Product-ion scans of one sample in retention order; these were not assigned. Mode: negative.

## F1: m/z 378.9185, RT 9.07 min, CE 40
84.688(16) 91.278(18) 146.962(84) 169.464(20) 174.956(100)

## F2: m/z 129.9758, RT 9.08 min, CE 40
61.988(100) 92.084(5)

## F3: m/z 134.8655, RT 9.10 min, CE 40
88.946(2) 89.011(1) 92.085(2) 96.969(2) 111.132(2) 134.866(100)

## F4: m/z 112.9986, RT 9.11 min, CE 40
68.995(100)

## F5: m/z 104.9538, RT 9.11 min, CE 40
56.218(84) 84.705(100) 94.425(93) 96.852(94)

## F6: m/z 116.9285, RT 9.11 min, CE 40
73.029(25) 74.024(16) 89.014(17) 92.084(14) 99.925(26) 116.929(100)

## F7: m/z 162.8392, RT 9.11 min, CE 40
62.931(6) 92.084(8) 94.981(6) 118.993(64) 120.111(6) 162.839(100)

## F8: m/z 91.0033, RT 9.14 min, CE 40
53.571(94) 54.550(100) 81.760(94)

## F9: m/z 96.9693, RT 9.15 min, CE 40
78.959(100) 96.969(17)

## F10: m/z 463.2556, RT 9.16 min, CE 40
69.011(95) 120.895(84) 183.062(78) 202.043(92) 280.848(100) 294.349(96) 307.822(92)

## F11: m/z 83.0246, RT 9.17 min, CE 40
68.001(2) 83.025(100)

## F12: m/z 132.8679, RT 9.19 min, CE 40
52.066(2) 53.996(2) 78.959(2) 96.970(3) 101.884(2) 107.896(2) 132.868(100)

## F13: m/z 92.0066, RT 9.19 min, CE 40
65.014(100)

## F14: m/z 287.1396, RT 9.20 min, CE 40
116.051(62) 157.054(15) 158.060(15) 173.073(100) 182.886(14) 190.164(14) 243.034(27)

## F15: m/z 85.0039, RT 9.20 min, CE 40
57.993(8) 72.121(2) 85.004(100)

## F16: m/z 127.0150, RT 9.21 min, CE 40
51.046(47) 78.011(45) 82.946(83) 82.989(100) 84.954(51) 101.885(49) 127.015(71)

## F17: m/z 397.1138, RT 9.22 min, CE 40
92.084(100) 128.139(34) 154.812(37) 172.845(37) 185.044(38) 209.079(86) 289.903(39)

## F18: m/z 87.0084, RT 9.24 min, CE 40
58.973(5) 71.314(5) 74.119(5) 87.008(100)

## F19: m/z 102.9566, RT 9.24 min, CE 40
59.013(100) 61.988(14) 74.961(33) 90.875(9) 102.957(14)

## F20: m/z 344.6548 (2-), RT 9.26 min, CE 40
54.263(48) 67.714(46) 69.228(54) 75.008(100) 87.542(54) 92.085(78) 117.888(68) 122.498(53) 123.981(64) 168.279(56) 172.613(51) 177.816(54) 260.282(51) 344.653(67) 368.353(62) 473.939(59)

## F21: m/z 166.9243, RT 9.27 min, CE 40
92.083(12) 99.897(9) 110.934(41) 138.930(100)

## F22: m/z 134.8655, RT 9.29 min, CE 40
134.866(100) 135.046(2)

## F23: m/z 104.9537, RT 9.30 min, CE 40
60.055(51) 76.959(79) 92.086(100)

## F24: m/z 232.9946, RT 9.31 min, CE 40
51.897(7) 69.912(6) 79.957(71) 82.874(6) 90.094(6) 96.969(11) 102.968(7) 108.937(11) 126.953(7) 136.933(73) 147.013(7) 152.903(7) 153.039(50) 164.928(38) 190.920(6) 232.995(100)

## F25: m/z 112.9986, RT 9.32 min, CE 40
68.995(100)

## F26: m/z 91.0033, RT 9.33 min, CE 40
62.933(54) 65.014(100) 86.031(61)

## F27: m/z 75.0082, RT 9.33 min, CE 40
53.928(2) 62.785(2) 63.914(2) 70.428(2) 72.993(3) 75.008(100)

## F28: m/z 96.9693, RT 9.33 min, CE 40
78.959(100) 96.969(15)

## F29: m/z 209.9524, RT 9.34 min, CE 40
60.896(4) 77.947(4) 92.082(8) 126.996(10) 128.993(100) 129.996(19)

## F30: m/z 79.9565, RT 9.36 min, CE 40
52.156(10) 53.206(10) 57.602(10) 74.595(11) 79.957(100)

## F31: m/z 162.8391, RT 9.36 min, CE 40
118.993(18) 119.045(2) 162.839(100)

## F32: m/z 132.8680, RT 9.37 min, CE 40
61.560(2) 65.597(2) 68.999(2) 69.110(2) 84.512(2) 96.969(2) 132.868(100)

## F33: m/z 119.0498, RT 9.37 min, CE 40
52.090(1) 85.540(1) 92.084(3) 119.050(100)

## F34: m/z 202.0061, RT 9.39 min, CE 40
81.953(6) 119.050(100) 120.054(35) 121.057(9) 202.005(4)

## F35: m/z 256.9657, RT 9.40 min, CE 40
79.957(6) 119.050(100) 199.008(33)

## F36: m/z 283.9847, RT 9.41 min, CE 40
79.957(3) 92.085(12) 119.050(100) 199.008(36)

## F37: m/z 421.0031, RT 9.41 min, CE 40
79.957(7) 119.050(100) 199.008(35)

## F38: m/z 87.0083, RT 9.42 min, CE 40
65.744(5) 65.870(5) 87.008(100)

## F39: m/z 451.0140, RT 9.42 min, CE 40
76.983(6) 79.957(11) 92.083(11) 119.051(100) 134.038(44) 149.061(15) 199.008(29) 229.017(7)

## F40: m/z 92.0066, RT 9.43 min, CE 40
65.014(100)

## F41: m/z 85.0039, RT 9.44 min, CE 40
57.993(3) 62.933(2) 85.004(100)

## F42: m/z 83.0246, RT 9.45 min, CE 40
68.001(4) 83.025(100)

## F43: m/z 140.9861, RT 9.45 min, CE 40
58.513(59) 62.330(62) 71.258(55) 74.405(58) 92.085(100) 113.617(75)

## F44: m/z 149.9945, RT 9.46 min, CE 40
70.520(77) 92.928(79) 108.772(77) 134.873(83) 149.994(100)

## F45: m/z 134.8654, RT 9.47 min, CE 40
82.104(2) 134.866(100)

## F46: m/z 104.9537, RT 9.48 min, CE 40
61.357(35) 62.656(29) 71.676(30) 92.081(38) 92.086(100)

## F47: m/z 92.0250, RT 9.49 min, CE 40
65.014(100) 92.025(40)

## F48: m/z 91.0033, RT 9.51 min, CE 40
65.014(100) 66.735(82) 72.364(93) 75.107(86)

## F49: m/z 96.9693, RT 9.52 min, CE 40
78.959(100) 96.969(17)

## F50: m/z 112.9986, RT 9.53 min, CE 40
68.995(100)

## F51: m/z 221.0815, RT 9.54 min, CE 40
56.947(44) 71.085(38) 74.024(54) 92.086(100) 177.092(43)

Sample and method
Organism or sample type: Canis lupus familiaris
MS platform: Thermo Q Exactive Orbitrap
Study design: Serum metabolomes of diabetic dogs were compared with breed-matched healthy control dogs to test whether they resemble human type 1 diabetes. Untargeted LC-MS was run in positive and negative ion modes.
Material: serum
Sample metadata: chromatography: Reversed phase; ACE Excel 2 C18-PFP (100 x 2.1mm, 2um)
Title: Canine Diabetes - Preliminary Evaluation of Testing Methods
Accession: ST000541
